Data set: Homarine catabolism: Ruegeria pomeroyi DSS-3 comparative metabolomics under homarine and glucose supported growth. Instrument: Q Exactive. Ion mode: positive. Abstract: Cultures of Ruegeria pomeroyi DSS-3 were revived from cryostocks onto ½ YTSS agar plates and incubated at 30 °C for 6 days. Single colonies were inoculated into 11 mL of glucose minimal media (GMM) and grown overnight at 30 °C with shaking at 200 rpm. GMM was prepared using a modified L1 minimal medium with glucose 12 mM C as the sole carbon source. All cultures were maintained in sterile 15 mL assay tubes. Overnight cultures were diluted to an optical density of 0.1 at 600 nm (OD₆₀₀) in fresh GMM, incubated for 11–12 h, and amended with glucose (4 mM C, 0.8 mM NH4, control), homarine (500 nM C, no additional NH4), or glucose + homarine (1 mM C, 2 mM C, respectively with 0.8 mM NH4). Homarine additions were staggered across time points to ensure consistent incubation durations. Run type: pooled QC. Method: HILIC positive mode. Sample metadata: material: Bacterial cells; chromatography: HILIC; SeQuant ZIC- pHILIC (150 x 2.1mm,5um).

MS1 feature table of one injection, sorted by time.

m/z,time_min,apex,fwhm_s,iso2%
259.1132,11.35,5.7e4,7,-
148.1550,11.35,5.6e4,3,-
98.0604,11.35,2.3e4,3,-
87.0922,11.36,1.2e5,1,-
161.0918,11.36,9.1e4,1,-
141.0738,11.36,5.6e4,5,-
69.0454,11.36,4.2e4,3,-
85.0765,11.36,3.7e4,3,-
147.9642,11.36,3.4e4,4,-
270.1479,11.36,2.8e4,8,-
193.0277,11.36,2.8e4,6,-
104.0372,11.36,2.3e4,4,-
147.0916,11.36,5.2e4,36,-
383.0408,11.36,3.3e4,5,-
214.0061,11.36,2.3e4,4,-
94.0655,11.37,7.1e4,55,-
255.0948,11.37,3.2e4,9,-
294.2060,11.37,2.0e4,15,-
147.9661,11.37,3.7e4,2,-
85.0419,11.37,5.8e4,5,-
155.1542,11.38,3.1e4,17,-
93.0218,11.39,3.7e4,9,-
93.0451,11.39,2.7e4,3,-
343.2951,11.39,2.5e4,14,-
113.0459,11.39,2.0e4,3,-
296.1166,11.39,3.4e4,10,-
502.0948,11.39,3.0e4,3,-
313.1431,11.39,3.0e4,12,-
186.0162,11.40,6.1e4,24,-
139.1227,11.40,4.0e4,10,-
139.0499,11.40,2.5e4,2,-
175.0710,11.40,9.2e4,11,-
110.0714,11.40,2.5e4,2,-
65.3920,11.40,1.8e4,1,-
91.0547,11.41,2.7e4,12,-
147.8919,11.41,6.1e4,5,-
148.2270,11.41,3.9e4,3,-
98.0604,11.41,2.5e4,2,-
73.0402,11.41,3.6e4,25,-
63.0641,11.41,1.9e4,1,-
